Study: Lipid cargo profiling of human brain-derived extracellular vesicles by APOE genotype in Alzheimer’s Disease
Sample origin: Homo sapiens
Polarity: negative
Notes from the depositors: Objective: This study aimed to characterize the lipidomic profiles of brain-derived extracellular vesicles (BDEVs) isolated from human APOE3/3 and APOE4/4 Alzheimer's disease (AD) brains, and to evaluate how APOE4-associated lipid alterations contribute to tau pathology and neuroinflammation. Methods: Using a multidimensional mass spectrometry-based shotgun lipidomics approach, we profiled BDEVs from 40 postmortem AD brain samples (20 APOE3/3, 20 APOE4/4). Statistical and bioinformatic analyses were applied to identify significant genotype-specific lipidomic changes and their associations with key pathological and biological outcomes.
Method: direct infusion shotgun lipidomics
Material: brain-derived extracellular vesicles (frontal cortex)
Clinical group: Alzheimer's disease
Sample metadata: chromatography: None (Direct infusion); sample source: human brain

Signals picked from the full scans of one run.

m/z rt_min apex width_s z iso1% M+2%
973.839 0.50 6.6e4 12 - - -
699.479 0.50 6.5e4 4 - - -
870.948 0.50 5.7e4 6 - - -
803.527 0.50 1.1e5 3 - - -
852.539 0.50 6.2e4 6 - - -
706.439 0.50 5.8e4 3 - - -
847.553 0.51 1.4e5 32 - - -
727.475 0.51 8.8e4 7 - - -
858.550 0.51 8.8e4 23 - - -
870.552 0.51 8.2e4 3 - - -
817.505 0.51 8.1e4 34 - - -
752.535 0.51 8.0e4 8 - - -
815.529 0.51 7.0e4 10 - - -
850.559 0.51 6.9e4 10 - - -
731.451 0.51 6.8e4 14 - - -
788.583 0.51 6.4e4 6 - - -
866.660 0.51 5.9e4 10 - - -
981.556 0.51 5.7e4 7 - - -
881.521 0.52 1.0e5 20 - - -
854.555 0.54 6.6e4 6 - - -
800.508 0.55 1.1e5 43 - - -
819.616 0.55 6.1e4 5 - - -
765.554 0.57 5.7e4 3 - - -
559.953 0.57 8.6e4 5 - - -
919.675 0.57 7.7e4 8 - - -
773.554 0.57 7.7e4 3 - - -
774.965 0.57 5.3e4 3 - - -
741.472 0.58 4.4e4 4 - - -
832.645 0.60 6.3e4 3 - - -
628.526 0.60 6.3e4 8 - - -
763.570 0.61 7.4e4 11 - - -
556.305 0.61 7.0e4 11 - - -
867.522 0.61 6.9e4 16 - - -
737.510 0.61 4.4e4 6 - - -
614.528 0.62 8.2e4 9 - - -
851.528 0.62 7.9e4 8 1 58 -
834.565 0.62 7.4e4 7 - - -
868.535 0.62 6.6e4 5 - - -
889.581 0.62 6.5e4 5 - - -
602.530 0.62 5.7e4 5 - - -
672.589 0.62 5.0e4 5 - - -
798.564 0.64 9.5e4 11 - - -
760.551 0.64 7.2e4 6 - - -
813.512 0.64 5.7e4 4 - - -
943.805 0.64 7.9e4 7 - - -
870.551 0.64 7.6e4 5 - - -
627.339 0.64 7.2e4 8 - - -
871.572 0.64 6.9e4 13 - - -
756.519 0.64 6.6e4 4 - - -
718.540 0.64 6.6e4 6 - - -
981.557 0.64 6.4e4 3 - - -
706.439 0.64 6.1e4 7 - - -
644.558 0.64 5.9e4 3 - - -
740.483 0.66 7.2e4 7 - - -
660.554 0.66 7.0e4 8 - - -
643.555 0.66 6.9e4 16 - - -
872.529 0.66 6.7e4 9 - - -
779.543 0.66 6.1e4 11 - - -
769.519 0.67 7.0e4 9 - - -
930.535 0.67 6.9e4 9 - - -
696.374 0.67 6.4e4 6 - - -
915.545 0.67 6.3e4 11 - - -
883.517 0.67 5.7e4 5 - - -
681.524 0.67 5.3e4 5 - - -
701.496 0.68 6.7e4 4 - - -
758.491 0.68 5.6e4 8 - - -
752.559 0.69 8.6e4 11 - - -
922.657 0.69 7.8e4 7 - - -
823.533 0.69 7.3e4 7 - - -
731.451 0.69 6.5e4 8 - - -
592.950 0.69 6.3e4 4 - - -
810.493 0.69 6.3e4 7 - - -
799.587 0.69 5.9e4 8 - - -
835.647 0.69 5.6e4 7 - - -
788.583 0.69 5.5e4 7 - - -
819.536 0.69 5.0e4 3 - - -
823.566 0.70 8.8e4 16 - - -
877.510 0.70 8.6e4 10 - - -
677.492 0.70 7.9e4 4 - - -
669.579 0.70 6.4e4 5 - - -
762.506 0.70 6.2e4 6 - - -
711.627 0.70 5.9e4 2 - - -
644.503 0.70 5.5e4 3 - - -
804.516 0.71 7.7e4 9 - - -
594.379 0.71 7.4e4 18 - - -
870.515 0.71 6.4e4 7 - - -
779.520 0.71 5.2e4 3 - - -
556.305 0.71 6.3e4 4 - - -
804.540 0.72 9.9e4 6 1 68 -
753.505 0.72 5.8e4 8 - - -
669.459 0.72 5.5e4 7 - - -
881.501 0.73 7.0e4 7 - - -
752.534 0.73 6.5e4 8 - - -
559.953 0.78 5.3e4 3 - - -
560.330 0.78 5.1e4 4 - - -
701.532 0.78 1.4e5 17 - - -
854.555 0.78 7.4e4 4 - - -
606.378 0.78 5.3e4 6 - - -
756.519 0.79 6.5e4 5 - - -
810.493 0.79 6.1e4 4 - - -
